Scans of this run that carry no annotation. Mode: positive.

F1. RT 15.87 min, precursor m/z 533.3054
strong (>30%): 377.1542 231.1022 137.1322 85.0648
medium (5-30%): 413.2179 396.1708 395.1779 387.2517 385.2244 378.1519 367.2638 367.2336 359.1532 351.2332 341.1676 333.1761 331.1545 315.1581 311.1735 283.1697 257.0868 232.1053 203.0939 183.1349 165.1278 163.1219 161.0948 147.1160 138.1356 109.1018 107.0846 95.0842 81.0698
weak (<5%): 257.1575 221.0178 177.0109

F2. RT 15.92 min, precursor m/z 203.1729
strong (>30%): 147.1174 133.1008 119.0865 105.0704 91.0544
medium (5-30%): 203.1749 161.1339 159.1192 148.1239 145.1031 134.1017 131.0847 123.1137 121.1036 117.0677 109.1013 107.0873 106.0745 95.0871 93.0704 81.0694 79.0550 69.0705 67.0541
weak (<5%): 175.1448 160.1240 136.1160 120.0879 103.0536 92.0591 78.0411 77.0347

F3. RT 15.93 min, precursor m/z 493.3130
strong (>30%): 165.1258 137.1325
medium (5-30%): 475.3102 457.2977 439.3344 439.2782 355.2231 302.2394 275.1561 184.0732 183.1360 166.1332 147.1179 138.1468 107.0859 95.0868 85.0647 81.0699
weak (<5%): 458.3095 440.2827 373.2392 353.2414 327.2112 293.1727 217.0882 110.1113 109.0986 109.0615

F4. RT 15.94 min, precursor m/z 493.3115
strong (>30%): 457.2946 165.1282 137.1336
medium (5-30%): 439.2853 355.2256 293.1767 275.1639 184.1409 184.0756 183.1386 166.1324 147.1185 138.1401 109.1030 109.0605 95.0853 85.0635 81.0698
weak (<5%): 475.2963 458.2951 373.2340 358.2151 345.2219 291.1731 276.1652 274.1510 265.1714 239.0578 191.0991 183.2190 161.1266 123.1232 107.0853

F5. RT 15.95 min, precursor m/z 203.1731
strong (>30%): 147.1164 133.1007 119.0858 105.0698 95.0854 91.0546
medium (5-30%): 161.1311 159.1154 146.1076 145.1010 135.1200 131.0844 121.1009 120.0883 117.0700 109.1000 107.0865 106.0716 93.0703 81.0692 79.0533 77.0380 69.0695 67.0539
weak (<5%): 175.1457 174.1355 173.1308 162.1371 160.1237 148.1230 132.0888 123.1148 110.1034 103.0531 96.0900 83.0887

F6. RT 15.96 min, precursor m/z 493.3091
strong (>30%): 165.1274 137.1329
medium (5-30%): 475.3012 458.2979 457.2950 439.2762 355.2273 275.1634 184.0731 183.1378 166.1299 147.1158 138.1349 95.0872 85.0642 81.0696
weak (<5%): 476.3125 440.2951 357.2233 327.2295 301.1589 293.1650 276.1736 265.1712 148.1190 148.0118 136.0132 121.0990 109.1020 109.0621 109.0275 107.0843 82.0747

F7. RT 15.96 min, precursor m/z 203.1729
strong (>30%): 147.1170 133.1019 119.0853 105.0702 91.0547 81.0694
medium (5-30%): 161.1335 159.1160 148.1210 145.1030 131.0855 123.1180 121.1013 120.0882 117.0703 109.1009 107.0860 106.0725 95.0854 93.0700 92.0591 79.0536 69.0694 67.0541
weak (<5%): 175.1437 174.1407 162.1311 160.1244 135.1150 134.1029 132.0946 115.0580 103.0596 96.0885 77.0378 65.0388

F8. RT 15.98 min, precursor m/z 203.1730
strong (>30%): 147.1168 133.1002 119.0849 105.0696 95.0852 91.0544
medium (5-30%): 175.1469 161.1327 148.1223 145.1016 134.1044 131.0867 121.1019 120.0880 117.0689 109.0999 107.0850 106.0742 93.0706 81.0696 79.0545 77.0386 69.0691 67.0541
weak (<5%): 173.1347 162.1349 160.1244 159.1186 146.1065 135.1147 123.1170 118.0822 110.1036 103.0566 92.0560 83.0833

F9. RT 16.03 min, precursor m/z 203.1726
strong (>30%): 147.1171 133.1016 119.0858 105.0701 95.0854 91.0543 81.0703
medium (5-30%): 161.1364 160.1298 159.1129 148.1248 145.1016 135.1153 131.0856 123.1163 121.1012 120.0887 117.0712 109.1006 107.0855 106.0742 93.0699 79.0544 69.0688 67.0536
weak (<5%): 176.1503 175.1519 174.1376 134.1033 129.0796 110.1064 104.0615 103.0527 92.0598 82.0718 77.0400

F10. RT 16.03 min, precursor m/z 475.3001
strong (>30%): 165.1271 137.1319
medium (5-30%): 475.2986 458.3093 457.2915 439.2807 275.1704 183.1364 147.1149 138.1349 109.1006 109.0776 107.0842 95.0854 85.0636 81.0705
weak (<5%): 440.2825 429.2939 372.3596 263.2100 253.1617 166.1264 123.1267 121.0980

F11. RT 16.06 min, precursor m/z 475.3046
strong (>30%): 165.1267 137.1325 81.0675
medium (5-30%): 457.2885 358.2631 301.1531 277.1786 276.1816 183.1393 166.1264 147.1183 138.1386 109.0994 107.0836 95.0863 85.0652
weak (<5%): 275.1572 239.9738 189.0840 137.0202

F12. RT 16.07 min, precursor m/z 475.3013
strong (>30%): 137.1317
medium (5-30%): 458.2990 457.2917 439.2843 356.2253 355.2116 304.1815 275.1880 257.1463 191.1082 183.1429 165.1293 147.1175 138.1378 109.0991 108.0871 95.0843 85.0646 81.0688

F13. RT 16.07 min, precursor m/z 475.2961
strong (>30%): 165.1259 137.1326
medium (5-30%): 457.2934 439.2961 411.2860 355.2841 355.2266 343.1772 337.2168 319.1528 275.2589 275.1737 273.1381 253.1509 219.1119 201.0907 185.1722 183.1406 166.1271 147.1372 147.1109 138.1360 109.0978 95.0859 86.0792 85.0638 81.0727

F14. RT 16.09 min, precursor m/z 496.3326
strong (>30%): 496.3380 184.0723 137.1320 104.1071
medium (5-30%): 478.3369 445.2758 356.2522 276.1657 185.0790 184.1364 166.1312 165.1273 147.1152 138.1393 105.1077
weak (<5%): 476.3183 459.3174 369.2351 343.1767 251.1427 113.0229 85.0642 69.0660

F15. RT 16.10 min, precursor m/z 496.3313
strong (>30%): 184.0739 104.1068
medium (5-30%): 496.3378 458.3003 445.3487 427.2953 258.1135 186.0730 185.0783 183.1388 166.1299 165.1279 147.1184 138.1325 137.1318 105.1137 85.0668 81.0684
weak (<5%): 478.3330 427.3503 313.2545 148.1191 138.1781

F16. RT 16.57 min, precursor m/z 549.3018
strong (>30%): 183.1360 165.1273 137.1330 81.0697
medium (5-30%): 532.2786 531.2941 529.3298 513.2809 487.3359 487.2898 455.2812 429.2401 393.1603 366.2037 349.1728 331.1509 329.1488 313.1401 304.1569 303.1543 265.1394 247.1423 231.1071 229.0866 194.0122 193.0087 175.0856 166.1354 147.1149 141.1216 138.1377 109.0985 109.0651 97.0635 95.0842 85.0640

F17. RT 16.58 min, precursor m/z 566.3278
strong (>30%): 549.3026 531.2921 183.1381 165.1272 137.1335
medium (5-30%): 551.3013 550.3285 532.2773 513.2811 487.2971 458.2999 457.5526 451.2850 445.2637 435.3400 429.2891 407.3483 394.1555 393.1591 375.1481 367.2180 349.1673 265.1385 249.1448 248.1327 247.1320 229.0830 166.1346 147.1195 138.1402 109.0689 85.0631

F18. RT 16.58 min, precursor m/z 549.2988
strong (>30%): 165.1269 137.1320
medium (5-30%): 549.3026 531.2936 513.2742 487.3070 473.3161 457.2898 455.2831 393.1700 354.2875 349.2139 331.1484 313.1907 313.1472 303.1461 265.1397 249.1489 247.1346 184.1396 183.1382 166.1432 165.0904 147.1159 138.1334 109.0969 107.0838 95.0885 85.0647 81.0695
weak (<5%): 532.3353 514.2844 229.1379 219.1386 149.0593 109.0538

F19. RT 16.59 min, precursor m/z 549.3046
strong (>30%): 165.1277 137.1316
medium (5-30%): 549.3004 514.3523 469.2913 349.2132 331.1439 313.1392 303.1539 285.1480 275.1665 183.1382 166.1274 147.1181 138.1363 109.1018 107.0837 95.0833 85.0650 81.0672
weak (<5%): 531.3024 515.3137 513.2849 487.3000 395.2418 393.1549 375.1440 267.1027 265.1720 265.1396 249.1516 229.0887 221.0685 213.0519 163.0745 139.1409

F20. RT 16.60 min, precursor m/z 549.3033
strong (>30%): 165.1266 137.1322
medium (5-30%): 549.2974 487.2989 469.2945 457.2939 455.2856 369.2358 349.1678 332.1618 331.1566 322.1797 285.1584 265.1444 249.1456 247.1295 183.1387 147.1178 138.1365 109.1009 107.0848 95.0871 85.0626 81.0694
weak (<5%): 531.2963 457.3453 393.1451 355.2324 337.2173 319.0812 303.1609 301.0872 266.1470 229.0902 184.1416 143.0855

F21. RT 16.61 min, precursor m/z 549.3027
strong (>30%): 165.1276 137.1329
medium (5-30%): 532.3038 531.2836 487.3152 473.2769 457.2968 455.2862 331.1580 265.1453 249.1543 247.1331 229.0830 183.1362 166.1358 165.0918 149.1013 147.1178 147.0763 138.1399 107.0848 95.0851 85.0641 81.0697
weak (<5%): 469.2884 393.1529 355.2294 351.1870 349.1792 332.1588 295.1828 285.1442 255.0799 184.1295 109.1022 109.0628

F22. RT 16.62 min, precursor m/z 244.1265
strong (>30%): 148.1124
medium (5-30%): 174.0863 166.1228 149.1167 146.1000 133.0877 131.0856 121.1012 119.0743 108.0782 106.0703 95.0068 91.0579 81.0760 79.0506 68.0513
weak (<5%): 120.0826 107.0792

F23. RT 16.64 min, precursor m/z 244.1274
strong (>30%): 148.1110
medium (5-30%): 166.1244 149.1134 146.0973 133.0880 131.0829 121.1024 120.0765 108.0817 79.0517
weak (<5%): 216.2063 216.1290 201.0743 167.1307 147.1157 132.0973 132.0744 107.0852 106.0660 105.0603 91.0568 81.0676 68.0478

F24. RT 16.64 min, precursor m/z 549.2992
strong (>30%): 165.1266 137.1315
medium (5-30%): 487.3041 473.2937 469.2968 457.2905 456.2716 335.1595 303.1551 285.1483 265.1418 249.1523 247.0991 183.1373 166.1335 147.1154 138.1416 85.0623 81.0689
weak (<5%): 531.2852 457.3406 394.1595 349.2710 349.1780 347.2874 331.1555 313.1486 304.1697 283.1562 270.2137 164.1212 161.1126 147.0774 107.0826 71.0568

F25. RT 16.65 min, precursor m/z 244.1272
strong (>30%): 148.1124
medium (5-30%): 166.1239 149.1141 146.0969 133.0885 131.0829 121.1006 120.0830 108.0809 107.0823 106.0636 93.0696 91.0536
weak (<5%): 201.0797 167.1220 134.0896 133.1398 132.0837 127.8686 119.0871 119.0570 115.0529 105.0681 79.0555

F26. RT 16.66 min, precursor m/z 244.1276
strong (>30%): 148.1127
medium (5-30%): 167.1266 166.1260 149.1153 146.0964 133.0871 131.0845 121.1026 120.0826 108.0794 107.0833 106.0650 91.0548
weak (<5%): 216.1322 201.0726 148.0658 132.0894 124.0767 123.0650 119.0858 118.0729 105.0605 94.0676 93.0654 81.0676 79.0533 67.0567

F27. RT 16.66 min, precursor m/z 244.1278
strong (>30%): 148.1119
medium (5-30%): 166.1229 149.1155 146.0999 133.0881 132.0852 131.0853 121.1009 108.0795 107.0835 91.0565
weak (<5%): 217.1904 201.0771 194.1203 129.0692 120.0853 119.0848 118.0668 116.0610 109.0862 106.0648 105.0628 104.0617 93.0707 81.0701 79.0515 68.0474

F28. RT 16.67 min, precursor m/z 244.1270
strong (>30%): 148.1116
medium (5-30%): 166.1233 149.1156 146.0967 133.0892 131.0854 121.1001 120.0821 108.0814 107.0847 106.0644 105.0669 91.0549
weak (<5%): 216.1449 202.0774 201.0725 167.1228 134.0878 132.0805 122.1054 118.0637 116.0590 94.0623 93.0707 79.0553 68.0498

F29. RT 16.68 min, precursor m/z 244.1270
strong (>30%): 148.1119
medium (5-30%): 166.1215 149.1154 133.0894 131.0855 121.1004 120.0835 108.0812 107.0853 106.0663
weak (<5%): 201.0724 173.0831 167.1300 148.1674 146.0950 134.0866 132.0867 131.1276 129.0737 122.1010 119.0844 118.0644 109.0781 105.0666 93.0620 91.0556 79.0531

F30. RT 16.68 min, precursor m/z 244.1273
strong (>30%): 148.1112
medium (5-30%): 244.1307 166.1217 149.1153 146.0934 133.0873 131.0864 121.0993 120.0814 108.0807 107.0826
weak (<5%): 216.1354 201.0755 167.1270 134.0903 132.0854 119.0725 116.0601 106.0618 105.0586 93.0655 91.0562 79.0601

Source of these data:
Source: Myoporum montanum
Acquired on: micrOTOF-Q II
Sample: phylogenetic clade: ag; material: leaf extract; setting: widespread
Title: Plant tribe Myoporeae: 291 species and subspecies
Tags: Eremophila, Scrophulariaceae, Myoporeae, diterpenoid, serrulatane, viscidane
Repository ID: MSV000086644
